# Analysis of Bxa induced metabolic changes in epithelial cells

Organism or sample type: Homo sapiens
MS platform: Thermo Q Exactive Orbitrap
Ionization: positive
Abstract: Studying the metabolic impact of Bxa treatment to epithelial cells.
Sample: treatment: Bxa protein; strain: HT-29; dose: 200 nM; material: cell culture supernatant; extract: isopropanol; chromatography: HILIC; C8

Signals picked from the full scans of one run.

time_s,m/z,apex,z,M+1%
416,171.084,4.2e5,1,6
416,119.049,2.1e5,1,7
417,182.081,8.0e6,1,10
417,165.055,2.0e6,1,10
417,136.076,1.2e6,1,8
417,204.063,7.1e5,1,9
417,123.044,3.6e5,1,6
417,147.044,3.0e5,1,7
417,632.157,2.1e5,1,29
417,226.045,8.5e5,1,10
417,429.101,4.0e5,1,20
420,120.081,3.3e5,-,-
422,198.185,2.7e5,-,-
423,152.071,3.7e5,-,-
423,86.096,9.0e5,-,-
424,86.096,3.2e6,-,-
424,132.102,1.5e7,1,0
424,86.096,4.6e6,-,-
426,132.102,1.6e7,1,0
426,133.105,1.1e6,1,2
426,365.106,4.2e5,1,13
426,176.066,7.0e5,-,-
426,87.100,3.2e5,-,-
427,86.096,5.2e6,1,0
427,132.102,1.4e7,-,-
427,787.669,3.4e5,1,49
427,785.654,2.6e5,1,52
428,86.096,5.3e6,-,-
428,133.032,6.3e5,-,-
428,194.022,5.6e5,-,-
428,167.093,4.6e5,-,-
429,150.058,4.5e6,-,-
429,198.185,2.2e5,-,-
429,170.081,2.9e6,1,8
429,152.070,2.4e5,1,8
429,133.032,2.2e6,1,5
429,74.096,2.4e5,1,4
430,167.093,9.3e5,1,7
430,194.022,8.6e5,1,5
430,365.056,2.7e5,1,9
430,150.058,6.7e6,1,5
430,133.032,2.3e6,1,5
430,104.053,6.6e5,1,3
431,86.096,2.7e6,-,-
431,86.096,4.0e6,-,-
433,87.100,4.4e5,1,2
433,132.102,1.6e7,1,7
433,86.096,7.0e6,1,0
434,132.102,1.6e7,1,7
434,176.066,7.3e5,-,-
435,86.096,6.4e6,1,6
435,731.606,3.1e5,1,44
436,86.096,4.6e6,-,-
436,132.102,8.8e6,-,-
436,152.071,2.5e5,-,-
437,198.185,2.2e5,-,-
437,170.081,3.3e6,1,0
437,152.071,2.8e5,1,7
438,703.575,1.9e6,1,44
438,86.096,1.4e6,-,-
438,725.557,8.5e5,1,45
438,171.084,2.9e5,1,4
438,288.290,2.5e5,1,19
438,122.081,2.4e6,-,-
438,312.041,3.8e5,1,9
439,226.952,3.3e6,-,-
439,90.977,4.3e5,-,-
440,122.081,5.2e6,1,0
440,104.071,5.0e5,1,3
440,123.084,2.4e5,1,14
441,90.977,2.8e6,-,-
442,90.977,4.6e6,-,-
442,226.951,4.0e7,1,3
442,430.914,1.1e7,1,7
442,362.927,1.0e7,1,6
442,498.902,6.7e6,1,8
442,566.889,4.7e6,1,8
442,294.939,3.4e6,1,4
442,634.877,3.4e6,1,10
442,702.864,2.4e6,1,11
442,770.851,1.7e6,1,13
442,736.858,5.3e5,1,10
442,668.870,3.5e5,1,10
443,158.964,9.2e6,-,-
443,90.977,5.0e6,-,-
443,90.977,4.2e6,1,1
448,122.081,6.2e5,-,-
449,357.088,8.0e5,1,17
449,379.070,7.1e5,1,16
449,469.040,3.6e5,1,17
449,335.106,3.7e6,1,18
449,447.058,4.2e5,1,15
449,118.086,2.3e6,-,-
450,162.050,4.4e6,-,-
450,72.081,8.7e5,-,-
450,501.988,3.4e5,1,11
450,434.000,5.1e5,1,8
450,366.013,4.5e5,-,-
451,118.086,5.9e6,1,0
451,72.081,2.2e6,-,-
451,72.081,2.4e6,1,5
451,163.053,3.2e5,1,6
451,162.050,6.1e6,1,6
451,298.025,2.8e6,1,7
451,230.038,5.9e5,-,-
451,437.086,5.3e5,1,12
451,505.074,3.4e5,1,14
451,508.160,2.2e5,1,16
452,301.111,9.0e5,1,10
452,369.099,5.4e5,1,11
452,126.136,5.2e5,-,-
452,576.147,2.1e5,1,21
452,118.086,7.6e6,1,0
452,72.081,2.6e6,1,5
452,119.089,4.5e5,1,2
453,90.977,4.2e5,-,-
453,126.136,6.0e5,1,5
453,80.131,3.2e5,-,-
453,170.100,3.4e5,1,4
454,122.081,4.9e5,-,-
454,132.102,4.0e5,-,-
456,158.964,7.4e5,-,-
456,132.102,4.5e5,-,-
456,118.086,1.2e6,-,-
457,430.914,6.0e5,1,7
457,498.902,3.4e5,1,7
457,152.071,2.1e5,1,9
457,170.081,2.5e6,1,0
459,281.994,2.4e5,1,7
460,192.024,3.9e5,1,6
460,214.006,2.6e5,1,5
460,242.926,8.3e5,1,3
460,148.060,1.0e6,1,5
460,130.050,3.0e5,1,5
460,229.980,3.0e5,1,5
460,297.968,2.2e5,1,6
461,122.924,1.0e6,-,-
461,207.998,4.6e5,1,5
461,313.942,2.5e5,1,6
461,258.900,9.5e5,1,3
461,245.954,3.8e5,1,4
461,410.849,2.3e5,1,6
461,223.972,3.9e5,1,5
461,329.916,2.3e5,1,5
462,426.823,3.1e5,1,6
462,342.861,2.8e5,1,4
462,261.928,2.7e5,1,5
462,274.874,1.9e6,1,3
462,190.912,7.0e5,1,2
462,510.784,2.2e5,1,6
462,122.924,2.5e6,1,1
462,290.848,1.7e6,1,3
462,206.886,1.4e6,1,2
462,358.835,4.7e5,1,4
462,442.797,3.5e5,1,5
462,526.758,2.2e5,1,6
464,363.900,4.2e5,1,5
464,431.888,2.9e5,1,8
464,195.977,4.6e6,1,4
464,347.927,7.4e5,1,6
464,279.939,6.8e5,1,5
464,524.372,4.8e5,1,27
464,562.328,8.0e5,1,29
464,352.992,5.4e5,1,8
464,331.953,4.8e5,1,7
464,263.965,4.7e5,1,5
464,420.979,3.1e5,1,8
465,180.003,1.8e6,1,5
465,337.018,6.1e5,1,8
465,120.065,1.6e6,1,4
465,102.055,3.3e5,1,4
465,321.044,2.9e5,1,9
465,405.005,2.6e5,1,9
465,74.060,2.3e5,1,2
466,164.029,3.8e5,1,4
467,560.312,7.7e5,1,28
467,246.170,5.8e5,-,-
467,522.356,5.6e5,1,26
467,181.962,5.4e5,1,3
468,297.058,5.5e5,1,8
468,165.988,6.5e5,1,3
468,106.050,4.9e5,1,2
468,150.014,3.5e5,1,3
468,194.102,2.9e5,1,7
468,246.170,7.8e5,1,13
470,534.296,1.6e6,1,28
471,496.340,1.7e6,1,27
471,518.322,5.9e5,1,26
473,90.055,1.5e6,-,-
474,134.019,9.5e5,1,4
475,329.010,4.4e5,1,7
475,261.023,2.6e5,1,6
475,134.019,1.0e6,1,3
475,245.049,4.7e5,1,6
475,149.993,3.8e5,1,3
475,372.052,3.0e5,1,11
475,90.055,2.3e6,1,4
475,335.106,6.6e5,1,16
476,313.036,5.1e5,1,7
476,356.078,4.9e5,-,-
